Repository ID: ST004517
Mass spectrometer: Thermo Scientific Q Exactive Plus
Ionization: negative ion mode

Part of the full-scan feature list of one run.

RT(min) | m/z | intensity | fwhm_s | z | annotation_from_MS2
0.84 | 506.199 | 2.5e6 | 2 | - |
0.84 | 280.104 | 2.4e6 | 4 | - |
0.84 | 407.167 | 2.3e6 | 2 | - |
0.84 | 243.099 | 2.1e6 | 4 | - |
0.84 | 229.083 | 1.9e6 | 4 | - | C9H13N2O5-
0.84 | 193.072 | 1.9e6 | 3 | - |
0.84 | 335.062 | 1.8e6 | 4 | 1 |
0.84 | 207.051 | 1.7e6 | 6 | - |
0.84 | 292.104 | 1.6e6 | 3 | - |
0.84 | 221.067 | 1.5e6 | 5 | - |
0.84 | 333.096 | 1.5e6 | 3 | - |
0.84 | 150.042 | 1.5e6 | 3 | - |
0.84 | 154.015 | 1.4e6 | 3 | - |
0.84 | 319.115 | 1.3e6 | 3 | - |
0.84 | 273.073 | 1.3e6 | 3 | - |
0.84 | 354.104 | 1.3e6 | 5 | - | C12H20NO11-
0.84 | 215.104 | 1.2e6 | 3 | - |
0.84 | 295.067 | 1.2e6 | 3 | - |
0.84 | 235.046 | 1.1e6 | 3 | - |
0.84 | 144.030 | 1.1e6 | 5 | - |
0.84 | 129.019 | 1.1e6 | 5 | - |
0.84 | 201.088 | 1.1e6 | 3 | - |
0.84 | 173.057 | 1.1e6 | 8 | - |
0.84 | 643.173 | 1.0e6 | 4 | - |
0.84 | 238.072 | 1.0e6 | 3 | - |
0.84 | 174.041 | 9.9e5 | 4 | - |
0.84 | 252.074 | 9.8e5 | 2 | - |
0.85 | 202.072 | 1.2e7 | 3 | 1 | C8H12NO5-
0.85 | 89.024 | 8.5e6 | 6 | - |
0.85 | 180.067 | 7.2e6 | 3 | 1 |
0.85 | 267.074 | 6.8e6 | 3 | - |
0.85 | 243.062 | 6.1e6 | 3 | - |
0.85 | 282.085 | 3.7e6 | 3 | - | C10H12N5O5-
0.85 | 245.114 | 3.7e6 | 3 | - |
0.85 | 279.039 | 3.5e6 | 3 | - |
0.85 | 188.057 | 3.0e6 | 3 | - | C7H10NO5-
0.85 | 173.093 | 1.9e6 | 3 | - |
0.85 | 217.120 | 1.8e6 | 3 | - |
0.85 | 182.046 | 1.3e6 | 4 | - |
0.85 | 204.088 | 1.2e6 | 5 | - |
0.85 | 145.014 | 1.2e6 | 4 | - |
0.85 | 231.099 | 1.1e6 | 3 | - |
0.85 | 186.041 | 1.0e6 | 7 | - |
0.87 | 146.046 | 1.3e7 | 4 | - |
0.87 | 103.004 | 2.0e6 | 5 | - |
0.87 | 189.041 | 1.4e6 | 6 | - |
0.88 | 96.960 | 5.9e6 | 4 | - |
0.89 | 175.025 | 1.1e7 | 5 | 1 |
0.89 | 133.051 | 4.7e6 | 4 | 1 |
0.89 | 161.046 | 3.0e6 | 9 | 1 |
0.89 | 157.014 | 2.1e6 | 5 | - |
0.89 | 269.088 | 1.4e6 | 4 | - | C9H17O9-
0.89 | 87.009 | 1.3e6 | 9 | - |
0.91 | 89.024 | 1.8e7 | 4 | 1 |
0.91 | 147.030 | 1.3e7 | 2 | 1 |
0.91 | 142.051 | 3.0e6 | 5 | 1 | C6H8NO3-
0.91 | 215.140 | 1.6e6 | 4 | 1 |
0.91 | 287.089 | 1.4e6 | 7 | 1 | C11H15N2O7-
0.92 | 130.087 | 2.9e6 | 6 | 1 |
0.92 | 159.066 | 1.9e6 | 6 | 1 |
0.93 | 117.019 | 8.2e7 | 5 | 1 |
0.93 | 99.009 | 1.4e6 | 6 | - | C4H3O3-
0.94 | 273.002 | 1.7e6 | 5 | 1 |
0.94 | 125.036 | 1.1e6 | 7 | - |
0.94 | 257.028 | 9.8e5 | 5 | 1 | C8H10NaO8-
1.04 | 164.072 | 2.3e6 | 6 | 1 |
1.21 | 88.988 | 1.1e6 | 4 | - |
1.23 | 133.014 | 2.1e7 | 7 | 1 |
1.24 | 175.061 | 1.1e6 | 4 | 1 | C7H11O5-
1.25 | 88.988 | 1.6e6 | 4 | 1 |
1.27 | 151.026 | 6.2e7 | 2 | 1 |
1.27 | 135.031 | 2.6e7 | 2 | 1 |
1.27 | 202.072 | 2.0e7 | 2 | 1 |
1.27 | 147.030 | 1.9e7 | 2 | 1 | C5H7O5-
1.27 | 191.020 | 1.6e7 | 2 | 1 | Citric acid, C6H8O7 [M-H]-
1.27 | 111.020 | 1.5e7 | 2 | 1 |
1.27 | 128.035 | 1.2e7 | 2 | 1 |
1.27 | 243.062 | 1.2e7 | 2 | 1 |
1.27 | 148.044 | 1.1e7 | 2 | - |
1.27 | 133.051 | 9.8e6 | 3 | 1 |
1.27 | 290.088 | 6.8e6 | 2 | 1 | C11H16NO8-
1.27 | 289.068 | 5.7e6 | 2 | 1 |
1.27 | 333.094 | 5.7e6 | 2 | 1 | C12H17N2O9-
1.27 | 122.025 | 4.7e6 | 2 | 1 |
1.27 | 163.061 | 3.4e6 | 2 | 1 | C6H11O5-
1.27 | 177.041 | 3.0e6 | 4 | 1 |
1.27 | 129.019 | 2.8e6 | 2 | - |
1.27 | 187.061 | 2.7e6 | 2 | 1 | C8H11O5-
1.27 | 160.062 | 2.7e6 | 2 | 1 | C6H10NO4-
1.27 | 161.046 | 2.6e6 | 2 | 1 |
1.27 | 229.083 | 2.1e6 | 2 | 1 | C9H13N2O5-
1.27 | 103.004 | 1.9e6 | 2 | - |
1.27 | 260.078 | 1.8e6 | 3 | 1 | C10H14NO7-
1.27 | 215.104 | 1.8e6 | 3 | 1 | C9H15N2O4-
1.27 | 172.062 | 1.8e6 | 2 | 1 | C7H10NO4-
1.27 | 204.088 | 1.7e6 | 2 | - |
1.27 | 446.142 | 1.7e6 | 2 | - |
1.27 | 193.072 | 1.7e6 | 2 | - |
1.27 | 150.042 | 1.7e6 | 2 | - |
1.27 | 138.020 | 1.6e6 | 2 | - |
1.27 | 186.041 | 1.6e6 | 2 | - |
1.27 | 167.021 | 1.5e6 | 2 | - |
1.27 | 154.015 | 1.5e6 | 2 | - |
1.27 | 372.105 | 1.5e6 | 2 | - |
1.27 | 515.126 | 1.5e6 | 2 | 1 |
1.27 | 145.014 | 1.4e6 | 2 | - |
1.27 | 216.034 | 1.3e6 | 2 | - |
1.27 | 395.096 | 1.2e6 | 2 | - |
1.27 | 119.035 | 1.2e6 | 2 | - |
1.27 | 354.105 | 1.1e6 | 3 | - |
1.27 | 377.120 | 1.1e6 | 2 | - |
1.27 | 392.113 | 1.0e6 | 2 | 1 |
1.27 | 185.093 | 9.9e5 | 2 | - |
1.27 | 407.167 | 9.8e5 | 2 | 1 |
1.28 | 89.024 | 1.6e7 | 3 | 1 |
1.28 | 243.099 | 2.4e6 | 4 | 1 |
1.32 | 188.057 | 6.3e6 | 5 | 1 |
1.33 | 506.199 | 1.8e6 | 5 | 1 | C20H32N3O12-
1.33 | 205.035 | 1.5e6 | 4 | 1 | C7H9O7-
1.35 | 180.067 | 4.8e7 | 4 | 1 |
1.35 | 245.114 | 4.2e6 | 4 | 1 | C10H17N2O5-
1.35 | 361.141 | 1.3e6 | 3 | 1 | C18H21N2O6-
1.35 | 231.135 | 1.1e6 | 4 | 1 |
1.36 | 203.104 | 1.9e6 | 3 | 1 |
1.37 | 159.066 | 2.8e6 | 5 | 1 | C7H11O4-
1.37 | 189.041 | 1.7e6 | 5 | 1 |
1.37 | 164.072 | 1.1e6 | 11 | 1 |
1.40 | 495.183 | 1.3e6 | 5 | 1 |
1.42 | 115.004 | 8.9e6 | 4 | 1 |
1.42 | 89.024 | 1.4e6 | 24 | - |
1.42 | 335.146 | 1.3e6 | 4 | 1 | C13H23N2O8-
1.45 | 175.025 | 1.5e7 | 6 | 1 |
1.45 | 157.014 | 2.9e6 | 6 | 1 |
1.47 | 117.019 | 1.2e8 | 5 | 1 |
1.47 | 147.030 | 1.3e7 | 4 | 1 |
1.47 | 282.084 | 6.4e6 | 6 | 1 |
1.47 | 118.023 | 5.6e6 | 5 | 1 |
1.47 | 400.111 | 5.2e6 | 4 | 1 |
1.47 | 99.009 | 2.3e6 | 5 | 1 |
1.48 | 142.051 | 3.9e6 | 5 | 1 |
1.49 | 385.100 | 2.6e6 | 4 | 1 |
1.49 | 273.073 | 1.8e6 | 6 | 1 |
1.49 | 227.067 | 1.4e6 | 6 | 1 |
1.50 | 267.074 | 9.4e6 | 6 | 1 |
1.51 | 217.119 | 3.2e6 | 5 | 1 |
1.51 | 173.093 | 2.9e6 | 5 | 1 |
1.56 | 231.099 | 2.6e6 | 4 | 1 |
1.56 | 245.114 | 6.1e6 | 5 | 1 |
1.61 | 130.087 | 1.1e7 | 5 | 1 |
1.61 | 259.130 | 2.2e6 | 6 | 1 |
1.61 | 133.051 | 1.3e6 | 5 | 1 |
1.62 | 161.046 | 4.6e6 | 5 | 1 | C6H9O5-
1.62 | 218.104 | 1.1e6 | 28 | 1 | pantothenic acid, C9H17NO5 [M-H]-
1.64 | 125.036 | 5.5e6 | 7 | 1 |
1.64 | 266.090 | 4.9e6 | 5 | 1 |
1.67 | 159.066 | 1.9e6 | 5 | - |
1.72 | 251.079 | 7.8e6 | 6 | 1 | C10H11N4O4-
1.72 | 180.053 | 1.3e6 | 6 | 1 |
1.73 | 182.046 | 1.2e6 | 7 | 1 |
1.77 | 159.066 | 6.2e6 | 5 | 1 |
1.79 | 103.040 | 1.8e6 | 4 | - |
1.85 | 103.040 | 2.0e6 | 4 | - |
1.90 | 103.040 | 4.2e6 | 3 | 1 |
2.11 | 147.066 | 1.2e6 | 4 | 1 |
2.15 | 306.138 | 1.4e6 | 7 | 1 |
2.21 | 131.035 | 2.2e6 | 8 | 1 |
2.30 | 215.140 | 4.0e6 | 7 | 1 |
2.36 | 164.072 | 2.5e6 | 3 | - |
2.37 | 165.042 | 1.1e6 | 5 | - |
2.40 | 164.072 | 3.7e6 | 3 | - |
2.40 | 165.042 | 1.3e6 | 4 | 1 |
2.44 | 164.072 | 7.1e6 | 3 | - |
2.48 | 115.040 | 1.4e6 | 9 | 1 |
2.51 | 164.072 | 9.5e6 | 4 | - | C9H10NO2-
2.61 | 164.072 | 1.6e7 | 6 | - | C9H10NO2-
2.61 | 287.089 | 4.2e6 | 10 | 1 | C11H15N2O7-
2.61 | 241.083 | 2.2e6 | 10 | 1 |
2.63 | 304.079 | 3.1e6 | 10 | 1 |
2.69 | 164.072 | 2.6e7 | 7 | 1 |
3.08 | 131.035 | 4.7e6 | 7 | 1 |
3.19 | 231.135 | 1.9e6 | 8 | 1 | C10H19N2O4-
3.19 | 225.088 | 1.2e6 | 9 | 1 | C10H13N2O4-
3.20 | 187.109 | 4.9e6 | 8 | 1 |
3.33 | 245.114 | 1.8e6 | 7 | 1 | C10H17N2O5-
3.36 | 259.130 | 2.3e6 | 8 | 1 |
3.40 | 218.103 | 7.8e6 | 9 | 1 | pantothenic acid, C9H17NO5 [M-H]-
3.40 | 281.099 | 1.0e6 | 12 | 1 | C9H17N2O8-
3.67 | 187.109 | 2.1e6 | 7 | 1 |
3.89 | 206.046 | 7.8e6 | 5 | 1 |
3.93 | 277.119 | 1.4e6 | 7 | 1 |
3.96 | 117.056 | 1.8e6 | 8 | - |
4.06 | 229.156 | 2.7e6 | 5 | 1 |
4.06 | 117.056 | 2.2e6 | 4 | - |
4.14 | 117.056 | 7.0e6 | 5 | 1 |
4.21 | 149.028 | 2.4e6 | 3 | 1 |
4.37 | 161.082 | 1.6e6 | 3 | - |
4.39 | 229.156 | 4.2e6 | 4 | 1 |
4.41 | 494.178 | 9.8e5 | 12 | 1 |
4.51 | 389.193 | 2.6e6 | 18 | 1 | C17H29N2O8-
4.52 | 203.083 | 2.2e7 | 4 | 1 |
